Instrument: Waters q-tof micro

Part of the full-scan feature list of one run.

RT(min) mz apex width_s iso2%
4.90 824.625 1.7e4 7 -
4.90 747.570 1.8e4 7 -
4.91 738.546 2.0e4 2 -
4.91 794.573 3.5e5 3 16
4.91 816.557 1.2e4 3 -
4.92 772.584 1.8e4 4 -
4.92 653.553 1.3e4 3 13
4.92 692.524 3.0e4 3 11
4.93 768.557 1.8e6 3 12
4.93 820.622 8.1e4 3 -
4.93 627.536 7.5e4 3 11
4.93 790.545 4.6e4 6 -
4.93 768.837 2.0e4 2 -
4.94 862.635 1.3e4 5 -
4.96 718.541 6.5e5 3 10
4.96 577.520 5.3e4 3 10
4.96 748.587 2.5e5 3 13
4.96 822.638 5.6e4 5 -
4.96 740.524 2.2e4 3 15
4.96 796.623 3.8e5 3 15
4.96 776.607 3.0e4 2 -
4.97 603.536 4.3e4 4 14
4.97 744.556 7.3e5 4 11
4.98 766.539 2.9e4 4 -
4.99 776.565 2.3e5 2 -
4.99 798.543 1.4e4 2 -
5.00 836.618 8.3e4 3 -
5.00 770.597 1.8e5 2 15
5.01 778.575 1.4e5 3 13
5.02 794.604 9.5e4 3 -
5.03 752.561 8.0e5 3 12
5.03 812.618 7.6e5 3 14
5.03 540.536 8.6e4 2 8
5.03 733.623 3.8e4 3 -
5.03 834.601 2.5e4 4 -
5.03 774.531 1.8e4 3 -
5.03 611.540 1.3e4 3 11
5.05 718.571 4.7e5 3 -
5.05 740.551 1.9e4 3 -
5.05 744.572 3.4e5 3 -
5.06 838.633 1.9e5 6 16
5.06 748.588 3.7e5 3 12
5.06 800.617 3.3e5 3 14
5.06 824.619 1.5e4 2 -
5.07 726.544 4.5e4 3 10
5.07 820.591 1.8e4 3 -
5.08 774.602 7.8e5 5 13
5.08 756.554 1.3e4 2 -
5.10 784.564 1.6e4 2 -
5.10 822.636 1.1e5 3 17
5.10 768.587 8.8e4 6 -
5.11 754.574 3.9e4 3 21
5.11 747.044 1.4e4 3 -
5.11 746.606 2.4e6 5 12
5.11 746.884 3.9e4 4 -
5.12 796.619 1.9e5 3 -
5.12 574.517 1.2e4 3 -
5.12 534.525 2.5e5 3 8
5.12 552.535 5.1e4 3 9
5.12 184.073 1.6e4 4 -
5.12 784.620 2.2e4 3 -
5.13 720.591 2.5e6 3 10
5.13 720.863 4.4e4 2 -
5.13 721.021 1.7e4 2 -
5.13 794.572 1.1e5 3 -
5.13 742.572 7.2e4 3 -
5.15 772.621 1.8e5 10 -
5.15 864.649 3.6e4 5 17
5.16 770.573 2.0e5 3 -
5.16 792.556 1.5e4 3 -
5.17 838.633 3.5e5 3 15
5.17 778.576 1.8e5 3 15
5.17 860.615 2.0e4 3 -
5.18 752.560 3.3e5 2 14
5.18 660.557 1.2e4 3 14
5.18 774.540 2.0e4 2 18
5.18 890.665 1.3e4 3 -
5.18 634.542 1.2e4 3 6
5.20 782.572 2.4e4 3 -
5.20 740.560 2.3e4 3 -
5.20 766.575 1.7e4 3 -
5.20 758.573 3.6e4 5 -
5.20 706.541 1.2e4 3 14
5.21 812.618 1.8e5 3 -
5.21 728.560 4.5e4 5 13
5.21 826.634 2.1e4 9 -
5.21 834.602 2.0e4 2 -
5.21 676.529 2.6e4 3 11
5.22 702.544 3.0e5 4 11
5.22 732.558 1.1e5 3 -
5.23 724.526 2.7e4 3 14
5.23 313.274 3.7e4 3 3
5.24 589.481 6.5e4 2 9
5.24 584.526 3.7e4 2 9
5.24 549.489 3.6e4 3 8
5.24 339.290 2.0e4 4 -
5.24 311.259 4.1e4 3 -
5.24 605.455 2.3e4 2 14
5.24 794.600 1.8e4 4 -
5.24 610.542 3.1e4 3 17
5.24 575.506 1.7e4 4 13
5.25 615.497 4.0e4 3 12
5.25 631.471 1.9e4 2 21
5.25 760.605 2.2e4 4 -
5.26 780.589 1.9e4 3 -
5.27 822.621 2.4e4 4 -
5.27 798.634 4.5e4 3 -
5.27 754.575 3.7e4 3 22
5.27 864.650 3.2e4 3 17
5.27 836.616 3.1e4 4 -
5.28 826.575 2.2e4 3 -
5.28 811.604 5.4e4 3 -
5.28 734.605 3.7e4 4 14
5.29 766.577 1.6e4 2 -
5.29 818.569 2.1e4 3 -
5.30 796.588 3.3e5 3 -
5.30 655.567 1.2e4 2 11
5.30 785.653 4.5e4 3 -
5.31 814.634 6.2e5 4 13
5.32 762.603 2.3e6 3 12
5.32 784.585 6.1e4 3 12
5.32 762.883 4.0e4 2 -
5.32 763.046 1.5e4 2 -
5.32 766.602 1.2e4 2 -
5.34 184.074 1.2e4 6 -
5.34 770.572 1.2e5 3 16
5.35 788.619 3.4e6 6 14
5.35 811.667 9.7e4 5 15
5.35 788.904 8.8e4 3 -
5.35 789.068 4.1e4 3 -
5.35 789.142 1.5e4 3 -
5.35 789.289 1.2e4 2 -
5.35 810.600 1.2e5 8 -
5.37 759.639 5.4e4 3 -
5.37 760.625 7.0e4 5 -
5.37 778.576 2.2e4 3 -
5.37 826.575 2.0e4 4 25
5.37 846.649 1.2e4 4 -
5.37 878.591 1.1e4 5 -
5.38 824.652 5.1e4 3 18
5.38 798.638 1.6e5 3 17
5.38 785.653 4.9e4 3 19
5.39 820.622 1.5e4 3 -
5.39 734.606 8.7e4 3 12
5.39 836.614 3.5e4 5 -
5.40 840.649 7.8e4 8 16
5.40 822.630 4.5e4 2 -
5.41 862.630 1.2e4 4 -
5.43 780.591 3.1e4 2 -
5.43 822.606 2.8e4 2 -
5.44 754.575 1.0e5 2 16
5.44 772.586 6.4e4 3 25
5.44 848.651 3.1e4 2 24
5.45 786.635 1.2e4 4 -
5.45 742.537 7.1e4 4 11
5.46 720.554 1.7e6 3 10
5.46 579.535 1.4e5 3 10
5.47 720.826 1.7e4 2 -
5.48 746.570 9.4e5 3 11
5.48 824.650 5.8e4 4 17
5.48 776.616 3.6e4 5 -
5.49 605.551 5.8e4 3 11
5.49 866.664 3.4e4 9 19
5.49 768.552 4.9e4 3 -
5.49 475.414 2.6e4 2 6
5.50 548.504 1.4e4 2 -
5.50 419.352 1.2e4 2 -
5.51 805.594 1.1e4 2 -
5.51 787.666 2.5e4 3 -
5.51 804.586 1.3e4 2 -
5.52 848.651 1.3e4 3 -
5.52 798.629 4.7e4 3 -
5.52 785.653 2.6e4 3 -
5.54 756.588 1.3e4 3 -
5.54 780.589 1.4e5 2 16
5.54 828.647 4.8e4 3 19
5.54 813.681 2.9e4 3 -
5.54 822.643 2.4e4 4 -
5.54 662.572 1.1e4 3 13
5.55 802.632 1.1e5 5 18
5.55 798.617 2.0e4 1 -
5.56 565.566 1.5e4 2 10
5.56 799.667 1.2e5 2 16
5.56 821.650 2.8e4 2 -
5.56 761.650 1.4e4 3 12
5.57 840.647 8.1e4 3 18
5.57 862.629 1.4e4 3 17
5.57 772.612 6.1e4 3 -
5.57 776.620 4.9e4 3 -
5.58 798.607 1.5e4 2 -
5.60 850.665 2.6e4 4 19
5.62 824.649 6.1e4 2 -
5.62 796.619 3.7e4 5 -
5.62 774.637 2.8e5 5 14
5.62 782.603 1.7e4 3 14
5.64 748.621 1.1e6 2 11
5.64 770.603 1.1e5 3 -
5.64 786.581 2.7e4 3 -
5.64 838.591 1.3e4 3 -
5.67 806.606 1.2e4 3 35
5.68 780.591 3.2e4 3 27
5.69 798.603 4.8e4 3 -
5.69 667.527 2.4e4 2 9
5.69 683.501 1.3e4 2 -
5.70 662.572 1.5e4 2 10
5.72 801.659 3.3e4 4 -
5.72 731.579 2.2e4 4 -
5.72 760.586 1.9e4 10 -
5.73 730.576 4.7e4 4 -
5.73 704.560 2.4e4 3 13
5.73 634.490 2.2e4 5 -
5.73 643.528 5.4e4 5 -
5.73 603.536 2.6e4 4 -
5.73 659.502 2.2e4 5 21
5.73 663.454 1.2e4 8 12
5.74 802.681 1.2e4 2 -
5.74 638.573 6.9e4 4 28
5.74 591.497 6.7e4 3 9
5.74 551.505 5.7e4 2 10
5.74 607.472 1.8e4 3 -
5.75 313.275 1.8e5 3 3
5.75 612.557 1.7e5 3 12
5.75 617.513 1.6e5 5 9
5.75 339.290 1.3e5 3 -
5.75 586.542 4.2e4 2 8
5.75 595.531 3.0e4 3 9
5.75 892.682 2.4e4 3 19
5.75 1186.022 1.5e4 3 36
5.75 621.545 1.3e4 4 -
5.75 577.520 9.8e4 3 11
5.75 633.487 5.2e4 5 -
5.77 816.652 3.0e5 5 15
5.77 826.670 3.4e4 3 -
5.77 732.589 1.3e4 4 30
5.78 842.665 1.6e5 3 16
5.78 838.633 4.3e4 2 16
5.78 864.647 2.3e4 2 -
5.80 851.643 2.7e4 4 -
5.80 813.686 1.9e6 3 14
5.80 835.668 1.9e5 3 15
5.80 813.975 2.8e4 2 -
5.80 903.656 1.4e4 4 14
5.82 790.634 1.8e5 3 14
5.82 812.617 1.9e4 3 -
5.82 839.694 1.6e4 4 -
5.85 869.683 1.8e4 7 -
5.86 787.669 4.7e5 3 15
5.86 809.651 8.7e4 3 15
5.86 825.625 1.5e4 3 -
5.86 838.658 1.3e4 2 -
5.86 877.641 1.2e4 3 14
5.86 868.680 3.3e4 7 -
5.86 826.661 2.7e4 3 -
5.87 850.639 1.7e4 3 -
5.87 894.696 1.3e4 4 17
5.89 628.603 2.0e4 3 -
5.89 646.613 1.2e4 3 -
5.89 668.596 2.2e4 3 12
5.89 684.570 1.1e4 3 20
5.91 800.617 1.8e4 4 14
5.91 876.684 1.7e4 2 24
5.93 782.605 1.8e4 3 23
5.93 846.673 1.1e4 2 -
5.93 832.663 5.8e4 3 16
5.93 810.681 4.6e4 2 16
5.94 792.671 2.0e4 2 16
5.94 848.639 1.7e4 3 -
5.94 748.585 2.2e4 2 14
5.94 774.602 1.5e4 4 16
5.94 852.682 1.3e4 3 26
5.98 815.699 2.0e5 2 15
5.98 837.681 3.7e4 2 19
5.98 806.647 3.0e4 2 -
5.99 784.664 2.4e4 2 14
5.99 766.655 1.2e4 2 18
5.99 856.678 1.1e4 3 20
6.00 668.595 1.3e4 2 -
6.03 789.683 3.6e4 3 13
6.03 827.698 2.8e4 3 -
6.06 878.698 1.1e4 3 20
6.08 852.683 3.7e4 3 23
6.09 824.663 1.8e4 3 -
6.09 801.683 1.4e5 2 -
6.09 802.677 1.3e5 4 10
6.09 823.670 2.5e4 3 -
6.10 822.672 2.2e4 2 -
6.10 828.688 1.7e4 4 -
6.11 647.458 6.6e5 2 10
6.11 776.652 6.7e4 3 14
6.15 619.511 1.4e4 4 14
6.15 603.533 3.7e4 3 -
6.15 563.539 1.8e4 4 11
6.15 581.551 1.6e4 4 9
6.17 313.274 3.2e4 5 3
6.17 555.535 2.2e4 2 8
6.18 577.517 4.1e4 2 -
6.18 537.524 3.9e4 2 8
6.18 920.711 1.4e4 3 -
6.19 645.543 4.6e4 4 10
6.19 671.561 1.4e4 3 -
6.20 844.680 8.4e4 3 18
6.21 870.696 1.1e5 3 16
6.21 892.678 1.2e4 3 -
6.21 619.527 4.3e4 2 10
6.21 640.588 2.7e4 4 24
6.21 635.502 2.3e4 2 15
6.21 896.712 2.3e4 3 16
6.21 661.517 2.3e4 4 18
6.21 341.306 2.1e4 3 -
6.21 614.573 2.0e4 2 10
6.21 579.535 1.9e4 3 -
6.21 605.550 1.2e4 5 -
6.23 894.696 1.3e4 3 -
6.24 841.720 2.9e4 3 24
6.25 908.637 3.1e4 3 -
6.26 818.666 2.3e6 3 14
6.26 818.957 4.0e4 2 -
6.26 819.125 1.6e4 2 -
6.26 840.648 2.0e5 3 15
6.27 856.622 3.1e4 3 24
6.27 876.718 1.3e4 4 -
6.30 905.673 1.2e4 3 23
6.30 815.703 6.9e5 2 14
6.30 837.685 1.0e5 3 16
6.31 853.659 1.3e4 3 -
6.31 630.620 1.4e5 2 12
6.31 648.631 7.4e4 2 12
6.31 670.612 6.1e4 3 13
6.32 706.684 2.8e4 3 13
6.32 686.586 2.3e4 3 22
6.33 828.651 1.3e4 3 -
6.36 644.596 2.3e4 2 11
6.36 604.604 2.4e4 2 11
6.36 622.614 1.1e4 2 11
6.41 1000.775 1.2e4 3 28
6.42 834.681 4.7e4 3 16
6.42 812.698 3.9e4 2 19
6.42 794.688 1.7e4 3 16
6.42 850.655 1.4e4 3 24
6.46 672.627 4.3e4 3 12
6.46 650.645 7.4e4 2 13
6.46 817.716 3.1e4 3 19
6.47 688.601 2.1e4 3 19
6.47 708.698 1.8e4 2 -
6.51 624.630 1.8e4 2 11
6.51 646.612 1.4e4 2 -
6.51 829.716 1.4e4 3 -
6.52 830.706 2.4e4 4 14
6.52 804.686 2.3e4 3 18
6.54 602.551 1.3e4 2 10
6.59 872.712 5.5e4 6 18
6.60 898.727 5.0e4 3 18
6.61 605.548 2.9e4 2 16
6.61 583.567 1.2e4 2 9
6.62 565.557 1.7e4 2 10
6.62 922.727 1.3e4 2 -
6.65 846.696 5.4e4 2 17
6.69 976.775 1.5e4 4 23
6.70 1002.791 2.4e4 6 24
6.71 843.733 1.6e4 2 24
6.76 830.664 1.3e4 2 17
6.77 1028.806 2.1e4 3 28
6.77 632.635 9.8e4 2 12
6.77 708.698 3.2e4 2 15
6.77 672.627 6.6e4 3 11
6.77 650.645 5.8e4 2 11
6.77 688.601 2.5e4 3 20
6.86 698.630 1.7e6 2 11
6.86 703.585 2.0e5 3 11
6.86 719.559 1.4e5 4 19
6.86 467.410 1.2e5 2 6
6.86 726.660 1.1e5 3 12
6.86 739.657 4.7e4 3 15
6.86 698.898 1.5e4 1 -
6.87 725.641 1.8e4 3 -
6.90 652.660 4.0e4 3 11
6.90 674.642 1.7e4 3 12
6.92 882.734 1.8e4 2 25
6.92 903.663 1.2e4 2 24
6.96 926.757 3.2e4 3 23
7.00 978.788 1.3e4 4 24
7.01 874.726 6.1e4 2 18
7.01 900.742 5.1e4 6 18
7.02 1004.804 2.8e4 3 23
7.03 1030.819 2.9e4 3 25
7.06 764.677 1.2e4 4 -
7.07 738.662 2.1e4 3 -
7.07 759.591 1.4e4 3 29
7.07 743.617 1.2e4 3 12
7.12 850.709 2.5e4 2 22
7.12 871.639 2.6e4 3 31
7.12 855.664 2.1e4 2 24
7.22 880.718 1.3e5 2 24
7.22 863.692 6.6e4 2 24
7.22 908.746 5.4e4 2 20
7.22 901.647 4.4e4 2 30
7.22 907.729 2.2e4 2 -
7.23 885.673 9.9e4 2 23
7.23 921.745 5.9e4 3 29
7.23 197.081 5.7e4 2 -
